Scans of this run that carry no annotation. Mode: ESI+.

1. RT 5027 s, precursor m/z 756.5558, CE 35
> 20 %: [738.8170	737.7264	725.4058	711.5797	706.3934	645.8262	635.3172	614.7903	595.4191	594.4031	576.1464	559.4177	519.1761	511.3877	500.5574	496.5324	482.4017	448.1447	391.2357	381.2106]
≤ 20 %: [713.4828]

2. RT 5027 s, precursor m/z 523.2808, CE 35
> 20 %: [338.3983	337.2724]
≤ 20 %: [506.3631	505.7264]

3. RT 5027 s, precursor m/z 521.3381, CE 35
> 20 %: [503.4500	184.9974]

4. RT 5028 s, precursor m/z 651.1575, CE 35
> 20 %: [519.1425	271.1569]
≤ 20 %: [633.4512	565.2591	479.0016	475.1964	433.1265	403.2342	313.0683]

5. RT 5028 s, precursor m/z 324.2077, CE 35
> 20 %: [268.1335]
≤ 20 %: [212.0987]

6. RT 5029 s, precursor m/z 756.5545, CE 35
> 20 %: [738.5252	737.5347	714.2725	668.2602	614.1282	586.7643	569.2625	325.3572	255.1829]
≤ 20 %: [720.9101	719.5409	709.5233	706.9938	691.3803	676.7870	657.5682	626.2768	594.7427	561.2239	555.2231	526.2749	518.5144	496.2166	478.5105	447.7435	329.2155]

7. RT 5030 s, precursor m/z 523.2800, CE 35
> 20 %: [338.4164]
≤ 20 %: [514.6927	506.2318	505.4969]

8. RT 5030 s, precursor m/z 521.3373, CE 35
> 20 %: [503.4482	185.0231]

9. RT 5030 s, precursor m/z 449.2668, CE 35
> 20 %: [431.3755	417.3580	413.4883	390.9279	387.3860	375.3507	365.0966	349.2714	317.1930	299.3278	187.1474]
≤ 20 %: [421.2443	367.0237	324.9907	319.3087	312.1488	271.3197	246.8780	211.1469	152.9770]

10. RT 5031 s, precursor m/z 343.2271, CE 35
> 20 %: [325.2520	324.3178	245.1267]
≤ 20 %: [301.0913	269.1482	261.0742	259.1781	247.2186	243.2679	227.2612	225.1651	207.0587	203.1880	191.1759	177.0649	163.0630	149.0895	137.0478	135.1143	120.9923]

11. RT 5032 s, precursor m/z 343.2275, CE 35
> 20 %: [325.3279	324.2669	245.2194	177.0082]
≤ 20 %: [333.9146	307.2330	301.2782	287.2650	269.1873	261.1828	259.2006	248.2328	247.2308	243.1108	227.1927	225.0951	207.1466	205.0902	191.0844	189.1148	163.0566	149.0912	122.9195	108.9750]

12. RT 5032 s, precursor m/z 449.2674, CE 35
> 20 %: [431.2950	417.2788	337.2382	317.3585]
≤ 20 %: [440.4429	435.5182	430.4307	403.3029	387.2830	385.3031	375.4398	369.9481	331.1335	329.2817	327.9555	315.9857	313.6689	204.9769	201.2513	191.1091	158.9926]

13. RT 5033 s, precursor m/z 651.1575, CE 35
> 20 %: [519.2393	271.1617]
≤ 20 %: [632.8541	565.0606	479.0336	475.3074	433.1052	409.4704	379.2354	184.1010]

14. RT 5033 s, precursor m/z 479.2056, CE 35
> 20 %: [461.3722	451.2516	347.2490	301.2054	285.2403]
≤ 20 %: [460.3992	433.2205	419.3887	337.3672	329.2491	303.2527	275.0475	154.8811]

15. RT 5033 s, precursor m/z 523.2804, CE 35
> 20 %: [507.3834	339.3757	338.3138	337.3275]

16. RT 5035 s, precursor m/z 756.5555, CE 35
> 20 %: [738.5980	715.1467	627.1323	548.3895	538.9382	496.4081	398.2656]
≤ 20 %: [747.7077	739.8261	735.3438	727.3174	712.5294	707.9194	671.5820	670.4528	651.6547	625.6944	587.4291	529.0599	514.4434	503.5201	500.4453	499.1136	495.6600	478.3965	301.1411	269.0399	237.0536]

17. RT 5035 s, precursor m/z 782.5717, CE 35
> 20 %: [764.4435	756.3858	746.2889	705.7880	703.0970	651.1393	635.2214	616.8300	582.4489	502.3608	405.3836	363.3423	246.1877]
≤ 20 %: [753.9528	720.5443	587.1010	524.4621	507.9501]

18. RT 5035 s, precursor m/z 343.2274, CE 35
> 20 %: [325.3295	324.3267	245.1506	177.0429]
≤ 20 %: [307.2708	287.2966	273.0842	269.2812	261.2639	259.1557	248.2555	247.2655	243.2063	232.2759	227.1199	225.2079	207.0538	205.2070	203.1082	191.1396	189.1514	187.0721	163.0100	151.1208	149.0809	137.1145	108.9590]

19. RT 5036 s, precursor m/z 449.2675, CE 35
> 20 %: [431.4337	337.3959	335.3727	317.2171	307.1860	205.1459	186.9545]
≤ 20 %: [417.4444	411.3653	403.8355	379.2847	377.2003	374.8579	370.0742	345.1965	313.2518	312.3099	303.3591	299.6964	286.8523	279.1168	266.8166	239.1555	235.0681	184.2309]

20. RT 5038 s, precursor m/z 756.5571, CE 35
> 20 %: [744.7563	739.6931	739.0429	724.9080	720.6508	716.9478	713.4732	668.7178	655.7542	615.7220	603.5114	582.4299	581.6798	573.3201	572.1872	566.2195	500.4355	496.4307	495.1868	494.4818	486.7339	479.5332	478.6802	431.0147	413.9282	412.6708	357.1653	260.2097]

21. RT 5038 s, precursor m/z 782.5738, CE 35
> 20 %: [764.3956	748.2793	741.0802	737.6140	730.6982	720.6016	716.3486	705.4460	676.7904	652.1262	651.5175	619.8854	610.9038	575.6165	572.3170	525.7169	519.5258	502.8122	500.2698	423.4457	295.2204]
≤ 20 %: [647.8275]

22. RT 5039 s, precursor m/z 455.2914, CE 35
> 20 %: [437.3159	313.3005]
≤ 20 %: [427.2719	423.2464	421.2174	419.4093	409.8700	409.0668	398.1013	391.1353	377.7309	354.9711	353.3063	350.0478	338.3464	325.2263	319.2172	294.3296	266.2059	252.1269	241.2561	221.0118	192.9580	185.2022]

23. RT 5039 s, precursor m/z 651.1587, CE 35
> 20 %: [519.2051	271.0182]
≤ 20 %: [633.4475	632.5866	565.1863	475.1149	433.2872	313.1595]

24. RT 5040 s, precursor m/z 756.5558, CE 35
> 20 %: [739.6776	738.0353	733.6887	728.5340	725.5880	720.1280	706.5732	700.4510	691.7957	689.1375	680.8759	627.7966	614.3594	582.1678	575.6907	523.2897	503.5718	500.5097	497.4848	496.8832	496.1958	478.5150	460.3682	437.1723	419.4588	354.8334	335.2158]
≤ 20 %: [458.1288]

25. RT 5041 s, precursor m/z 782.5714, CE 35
> 20 %: [764.4111	746.7625	737.2917	736.4448	720.4031	710.5135	706.9820	700.3935	695.6319	693.6475	691.0933	687.7122	675.6827	672.2156	658.8622	653.4135	611.5860	587.5329	568.7178	540.0743	468.1238	375.2218	366.4332	246.2435	245.2028]

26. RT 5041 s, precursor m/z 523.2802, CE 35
> 20 %: [507.3904	339.3640	338.3135	337.3141]
≤ 20 %: [506.2927]

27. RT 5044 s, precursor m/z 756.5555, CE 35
> 20 %: [740.5511	723.5980	715.1505	699.7830	693.0134	691.9567	663.1674	659.7668	586.5194	574.6923	495.2104	479.4224	423.3929	386.0610	385.0379]

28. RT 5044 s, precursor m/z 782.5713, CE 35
> 20 %: [765.9501	765.0884	747.3860	739.5706	738.3592	733.0548	711.2545	700.7849	698.8561	647.6105	640.5908	600.0988	594.8730	579.2471	543.3373	503.5090	502.5922	423.3975	376.3982	280.8348]
≤ 20 %: [565.0106	533.5883	497.4753	446.0256	405.1370	390.2841	365.0629	245.2154]

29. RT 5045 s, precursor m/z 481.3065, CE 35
> 20 %: [339.3724]
≤ 20 %: [463.4021	453.2306	349.2620]

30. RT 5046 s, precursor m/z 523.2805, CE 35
> 20 %: [337.2991]
≤ 20 %: [505.3229]

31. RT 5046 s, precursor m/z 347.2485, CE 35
> 20 %: [329.3167	287.2012	209.1607	208.0905	207.1332	189.9832	189.0006	163.0059	161.9700	160.9965]
≤ 20 %: [330.3349	319.3214	311.3537	301.3461	288.2130	275.3099	269.2819	245.2686	233.2653	203.1995	195.1567	176.9828	175.1618	149.0840	148.0158	146.9832	134.9736	121.0200]

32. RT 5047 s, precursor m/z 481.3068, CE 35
> 20 %: [339.3621]
≤ 20 %: [463.2358	415.6876]

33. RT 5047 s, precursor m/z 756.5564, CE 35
> 20 %: [740.7662	740.0983	727.4697	712.9230	696.5558	613.2655	609.1291	514.4458	477.4328	373.2266	239.2683]

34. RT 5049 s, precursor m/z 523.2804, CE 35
> 20 %: [337.2889]
≤ 20 %: [505.3576]

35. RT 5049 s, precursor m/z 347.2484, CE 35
> 20 %: [329.2912	287.2281	209.1203	208.0606	207.0524	189.9742	189.0038	163.0790	149.0295]
≤ 20 %: [319.2190	311.2852	301.2741	275.2068	269.3322	245.2617	233.2688	195.1694	191.1049	177.1067	175.1678	165.0666	161.9985	161.0054	148.0444	146.9677	134.9602	121.0159	119.0290]

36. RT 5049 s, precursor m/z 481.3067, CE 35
> 20 %: [339.3904]
≤ 20 %: [463.3065]

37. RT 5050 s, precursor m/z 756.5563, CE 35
> 20 %: [740.5106	739.6236	722.7225	721.8990	695.6436	670.0464	610.8093	584.3497	576.5984	503.5015	241.0853]
≤ 20 %: [620.2115	557.5487	504.5593	498.6895]

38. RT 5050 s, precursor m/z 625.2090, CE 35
> 20 %: [607.0668	593.3071	486.9576]
≤ 20 %: [607.8851	603.0068	596.1265	594.4106	589.3986	581.5258	570.6376	563.2249	557.2382	530.1944	526.8293	507.6185	505.3759	504.2112	476.2925	461.1784	427.1797	405.9913	391.1063	385.3923	384.3021	367.0300	351.2380	349.1595	241.2152]

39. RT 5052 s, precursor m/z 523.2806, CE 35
> 20 %: [337.3224]
≤ 20 %: [505.3222]

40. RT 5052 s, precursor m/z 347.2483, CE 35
> 20 %: [329.2662	287.2346	209.1579	208.0840	207.0995	189.9949	189.0795	175.0582	163.0414	148.9996]
≤ 20 %: [328.1751	319.2489	311.3679	301.2357	275.2812	269.3088	259.2164	245.2754	233.2853	195.0176	177.1422	165.0110	162.1451	161.0372	147.9954	147.0269	135.0814	121.0255]

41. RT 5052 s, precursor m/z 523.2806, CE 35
> 20 %: [338.3008	337.3145]
≤ 20 %: [506.3867	505.7451]

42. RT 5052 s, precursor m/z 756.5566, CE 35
> 20 %: [739.1928	738.4512	733.5717	732.8323	720.2988	714.9608	713.7476	711.4720	667.4762	651.5405	644.4630	625.9960	624.0501	614.4494	613.5375	611.7905	580.4402	551.9903	523.6365	500.4736	496.4493	484.9794	445.3227	376.3369	298.7963]
≤ 20 %: [418.2372]

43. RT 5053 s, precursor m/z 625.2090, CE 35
> 20 %: [607.3774	606.7081	594.4523	593.3287	487.1117]
≤ 20 %: [589.7296	579.3341	563.4029	505.2253	504.1014	496.8033	469.3618	443.3460	441.2386	391.2554	385.3010	384.3228	369.3704	367.2365	351.1461	349.1318	333.1719	241.1007]

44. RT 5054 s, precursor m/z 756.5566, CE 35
> 20 %: [738.1896	737.3978	734.2040	725.9898	719.1388	717.2474	714.5650	696.8900	689.7873	681.9739	650.2078	627.5456	625.3866	608.2720	589.5611	496.3922	478.4086	475.4083	440.6813]
≤ 20 %: [713.4864	614.7457	595.5685	530.2042	520.3580	452.2020	413.4449	406.3768	367.0394]

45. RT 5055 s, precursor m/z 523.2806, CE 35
> 20 %: [338.3703	337.3009]
≤ 20 %: [506.2352	505.2627]

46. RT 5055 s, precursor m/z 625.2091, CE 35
> 20 %: [607.2762	593.2857	487.1797]
≤ 20 %: [616.2951	594.4435	589.3299	581.2963	579.4979	570.8151	563.3481	561.4107	505.2344	504.1816	477.3138	469.3765	441.3069	392.3557	385.0630	384.2401	383.3640	367.0936	349.1541	241.1775]

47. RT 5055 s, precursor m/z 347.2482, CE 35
> 20 %: [330.3700	329.2939	288.2503	287.2501	209.1138	208.0597	207.0808	190.0611	189.0254	175.0953	163.0554	161.0631	149.0470]
≤ 20 %: [311.2695	301.2800	275.2025	269.2220	245.2378	233.2072	195.0706	191.0460	177.1607	165.1148	164.0686	148.0564	146.9804	135.1371	121.0851]

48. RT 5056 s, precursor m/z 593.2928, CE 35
> 20 %: [575.4431	565.3508	495.2322	363.2596	347.1654	329.2025	247.0466	219.1365]
≤ 20 %: [574.3775	564.4957	549.2108	494.0732	467.2188	449.3345	349.3171	328.1195	319.2748]

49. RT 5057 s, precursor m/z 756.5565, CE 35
> 20 %: [738.5062	737.8224	734.4244	726.4321	720.2762	714.2613	713.5591	711.7924	701.8043	697.3049	695.1109	692.4720	682.4718	669.6650	657.4886	641.4332	625.9760	619.3600	612.5020	608.4760	590.1148	506.2913	496.6711	478.3231	431.3663	381.2442	348.2125]
≤ 20 %: [355.4219]

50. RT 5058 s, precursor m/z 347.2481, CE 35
> 20 %: [330.3834	329.2692	287.3066	209.1700	208.1488	207.1296	190.0832	189.0610	175.0505	163.1060	161.1046	149.1138]
≤ 20 %: [319.3117	311.2880	301.2808	288.2972	275.2210	269.2567	245.2632	233.2369	195.1462	191.1796	177.1728	165.1443	164.0845	148.1047	147.0661	121.0642]

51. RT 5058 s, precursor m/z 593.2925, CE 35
> 20 %: [575.4560	565.4478	495.3107	363.2593	347.1631	329.2970	247.0212	219.0876]
≤ 20 %: [574.8350	564.6161	549.4451	546.9869	505.3665	494.5892	467.1672	449.4446	362.1047	349.2991	319.3684	265.1794]

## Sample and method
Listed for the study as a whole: Petroselinum crispum, blank sample
Acquired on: LTQ-FT (Thermo Fisher Scientific)
Sample: tissue: root; cultivar: Paramount; treatment: cultivation shelf grown, 15N labeled; organism: Petroselinum crispum
Study: LC-MS analysis of parsley
